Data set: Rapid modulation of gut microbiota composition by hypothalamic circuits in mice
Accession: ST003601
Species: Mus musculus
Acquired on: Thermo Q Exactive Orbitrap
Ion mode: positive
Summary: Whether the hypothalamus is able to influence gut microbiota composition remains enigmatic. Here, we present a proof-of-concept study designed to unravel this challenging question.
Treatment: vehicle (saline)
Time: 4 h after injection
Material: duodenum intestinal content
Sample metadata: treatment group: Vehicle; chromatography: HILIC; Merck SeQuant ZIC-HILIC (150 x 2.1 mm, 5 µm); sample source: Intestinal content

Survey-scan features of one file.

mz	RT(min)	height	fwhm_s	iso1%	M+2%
167.0735	2.12	1.4e5	13	-	-
488.2711	2.12	1.2e5	10	-	-
818.6711	2.12	9.1e4	20	51	-
466.3160	2.12	9.0e4	13	-	-
344.1811	2.12	7.0e4	20	-	-
408.2927	2.18	1.5e6	13	-	-
551.2855	2.18	1.0e6	10	-	-
884.5428	2.18	8.0e5	17	59	24
183.1127	2.18	7.1e5	13	-	-
139.1117	2.18	2.6e5	17	-	-
520.3322	2.18	2.3e5	13	-	-
402.1689	2.18	2.0e5	10	-	-
387.2234	2.18	1.3e5	10	-	-
790.6396	2.18	1.0e5	17	-	-
734.5768	2.23	1.8e6	13	41	-
298.1282	2.23	4.2e5	17	-	-
474.2381	2.23	3.2e5	10	-	-
526.3231	2.23	3.1e5	13	-	-
332.1632	2.23	2.5e5	30	-	-
447.2596	2.23	1.8e5	13	-	-
762.6078	2.23	1.7e5	13	-	-
389.1851	2.23	1.7e5	17	-	-
451.2183	2.23	1.6e5	17	-	-
860.5432	2.23	1.4e5	13	-	-
364.1863	2.23	1.4e5	36	-	-
276.1438	2.23	7.6e4	26	-	-
583.3806	2.23	5.6e4	23	-	-
419.2280	2.23	5.0e4	36	-	-
456.2812	2.29	1.9e6	17	20	-
144.9821	2.29	1.7e6	36	-	-
84.0807	2.29	1.6e6	85	-	-
100.0756	2.29	1.3e6	144	-	-
250.0929	2.29	1.2e6	13	-	-
74.0964	2.29	9.5e5	128	-	-
332.1811	2.29	6.7e5	17	-	-
141.1022	2.29	6.6e5	13	-	-
158.0964	2.29	9.6e4	23	-	-
226.1184	2.29	9.3e4	62	-	-
597.3062	2.29	8.7e4	17	-	-
148.0968	2.29	7.7e4	26	-	-
146.1175	2.29	7.0e4	167	-	-
477.2699	2.29	6.1e4	23	-	-
110.0600	2.29	5.7e4	33	-	-
136.1121	2.29	4.3e4	23	-	-
151.0614	2.34	2.0e6	30	-	-
385.2441	2.34	1.9e6	17	18	-
413.2754	2.34	1.8e6	13	21	-
435.1905	2.34	1.1e6	10	-	-
340.2302	2.34	1.1e6	13	-	-
217.1182	2.34	8.1e5	13	-	-
108.0682	2.34	5.4e5	183	-	-
496.3122	2.34	4.3e5	16	27	-
261.1443	2.34	4.3e5	10	-	-
329.1525	2.34	4.1e5	13	-	-
282.1193	2.34	3.2e5	13	-	-
330.2019	2.34	3.2e5	16	-	-
189.1233	2.34	1.7e5	13	-	-
126.0913	2.34	1.4e5	13	-	-
134.0811	2.34	1.3e5	16	-	-
269.1492	2.34	9.0e4	33	-	-
171.1126	2.34	8.7e4	43	-	-
128.0818	2.34	6.5e4	137	-	-
836.5428	2.40	1.5e6	16	48	-
248.1139	2.40	9.2e5	13	-	-
264.1439	2.40	8.1e5	16	-	-
357.2128	2.40	7.6e5	16	15	-
335.1809	2.40	7.4e5	13	-	-
445.2652	2.40	6.7e5	13	27	-
427.2547	2.40	3.0e5	16	-	-
234.0793	2.40	2.8e5	13	-	-
358.1970	2.40	2.6e5	20	-	-
392.1912	2.40	2.5e5	10	-	-
415.2546	2.40	2.4e5	20	27	-
514.3224	2.40	2.2e5	13	-	-
812.5436	2.40	2.0e5	16	40	-
470.2968	2.40	1.9e5	49	-	-
144.0655	2.40	1.8e5	23	-	-
450.2695	2.40	1.7e5	20	-	-
482.3293	2.40	1.6e5	23	-	-
366.1754	2.40	1.6e5	17	-	-
257.0917	2.40	1.5e5	36	-	-
429.2340	2.40	1.4e5	23	-	-
374.1628	2.40	1.2e5	10	-	-
448.2531	2.40	1.2e5	26	-	-
394.1965	2.40	1.1e5	16	-	-
834.5268	2.40	1.1e5	13	-	-
385.2721	2.40	1.0e5	23	-	-
433.2105	2.40	6.8e4	16	-	-
274.1106	2.40	4.2e4	17	-	-
339.2887	2.40	4.1e4	23	-	-
359.1920	2.45	1.8e6	13	14	-
399.2597	2.45	1.4e6	20	19	-
258.1446	2.45	7.7e5	16	-	-
376.2186	2.45	5.3e5	10	-	-
405.1685	2.45	3.7e5	10	-	-
87.0634	2.45	3.4e5	23	-	-
486.2919	2.45	3.3e5	16	-	-
480.2776	2.45	1.6e5	30	-	-
182.0811	2.45	1.4e5	16	-	-
418.2255	2.45	1.4e5	13	-	-
564.3582	2.45	1.0e5	16	-	-
814.5583	2.45	9.2e4	13	-	-
447.2257	2.45	8.8e4	16	-	-
320.1701	2.45	5.4e4	20	-	-
141.0657	2.45	4.6e4	82	-	-
83.0579	2.51	5.2e5	62	-	-
161.0920	2.51	4.8e5	16	-	-
83.0804	2.51	2.5e5	39	-	-
250.1282	2.51	1.9e5	16	-	-
246.0970	2.51	1.0e5	13	-	-
794.5684	2.51	9.6e4	16	-	-
253.0928	2.56	2.1e6	13	-	-
256.1289	2.56	1.8e6	13	11	-
484.3125	2.56	1.3e6	13	28	-
121.0508	2.56	1.3e6	13	-	-
123.0854	2.56	9.0e5	10	6	-
529.2939	2.56	8.9e5	16	30	-
185.0919	2.56	5.2e5	13	-	-
770.5686	2.56	3.7e5	16	46	17
232.1289	2.56	3.6e5	13	-	-
147.0763	2.56	3.5e5	13	-	-
540.3383	2.56	3.4e5	16	32	-
129.0657	2.56	2.5e5	88	-	-
434.2373	2.56	2.2e5	10	-	-
524.3436	2.56	2.0e5	13	-	-
327.1658	2.56	1.8e5	13	-	-
337.2726	2.56	1.3e5	29	-	-
223.1691	2.56	1.2e5	20	-	-
385.2079	2.56	1.0e5	13	-	-
143.0815	2.56	1.0e5	59	-	-
403.2005	2.56	8.4e4	33	-	-
267.1716	2.56	7.3e4	118	-	-
85.0671	2.56	7.2e4	75	-	-
294.2271	2.56	6.5e4	167	-	-
397.2436	2.56	5.7e4	16	-	-
228.1340	2.56	5.4e4	20	-	-
251.1849	2.56	4.5e4	26	-	-
371.2284	2.61	2.0e6	13	17	-
176.0739	2.61	9.4e5	13	8	-
202.1073	2.61	8.1e5	30	11	-
229.1545	2.61	7.6e5	26	9	-
788.5429	2.61	7.2e5	20	45	-
420.2448	2.61	5.6e5	13	-	-
64.0160	2.61	5.0e5	13	-	-
105.0423	2.61	5.0e5	13	-	-
769.4812	2.61	4.5e5	13	-	-
332.1634	2.61	4.0e5	10	-	-
790.5577	2.61	3.9e5	16	46	25
742.5373	2.61	3.8e5	16	52	-
512.3074	2.61	3.7e5	13	-	-
215.1389	2.61	3.1e5	16	-	-
284.1602	2.61	2.9e5	20	-	-
146.0270	2.61	2.8e5	40	-	-
207.0570	2.61	2.7e5	13	-	-
318.1655	2.61	2.6e5	13	-	-
93.0546	2.61	2.5e5	10	-	-
431.2495	2.61	2.4e5	16	-	-
442.2655	2.61	2.4e5	16	-	-
114.0549	2.61	2.3e5	16	-	-
133.0970	2.61	2.1e5	13	-	-
226.1436	2.61	1.9e5	16	-	-
411.2596	2.61	1.8e5	20	-	-
303.1547	2.61	1.6e5	16	-	-
512.3431	2.61	1.5e5	20	-	-
378.2022	2.61	1.4e5	10	-	-
401.2390	2.61	1.3e5	16	-	-
118.0685	2.61	1.3e5	20	-	-
532.2789	2.61	1.3e5	16	-	-
262.1282	2.61	1.3e5	13	-	-
255.1336	2.61	1.2e5	10	-	-
472.2762	2.61	1.0e5	16	-	-
348.1472	2.61	1.0e5	13	-	-
192.0688	2.61	1.0e5	10	-	-
786.5263	2.61	9.4e4	13	-	-
375.1681	2.61	9.0e4	16	-	-
204.1229	2.61	8.4e4	13	-	-
315.1368	2.61	8.3e4	23	-	-
210.1124	2.61	7.4e4	26	-	-
130.0611	2.61	7.1e4	26	-	-
160.0967	2.61	6.9e4	26	-	-
245.1493	2.61	6.3e4	23	-	-
387.2011	2.61	4.7e4	46	-	-
189.0869	2.67	9.9e5	13	-	-
395.1808	2.67	4.4e5	16	-	-
453.1797	2.67	3.2e5	13	-	-
205.0641	2.67	2.6e5	16	-	-
139.0501	2.67	1.9e5	13	-	-
744.5521	2.67	1.8e5	20	40	-
282.0824	2.67	1.5e5	16	-	-
474.2555	2.67	8.0e4	23	-	-
628.4039	2.67	6.9e4	13	-	-
666.3841	2.67	5.1e4	36	-	-
81.0644	2.67	4.4e4	137	-	-
297.1442	2.67	4.3e4	20	-	-
107.0603	2.67	3.9e4	78	-	-
498.2880	2.72	1.8e6	29	29	-
466.3157	2.72	1.7e6	13	30	-
164.0534	2.72	6.5e5	13	-	-
152.0541	2.72	2.9e5	13	-	-
513.2976	2.72	2.2e5	20	27	-
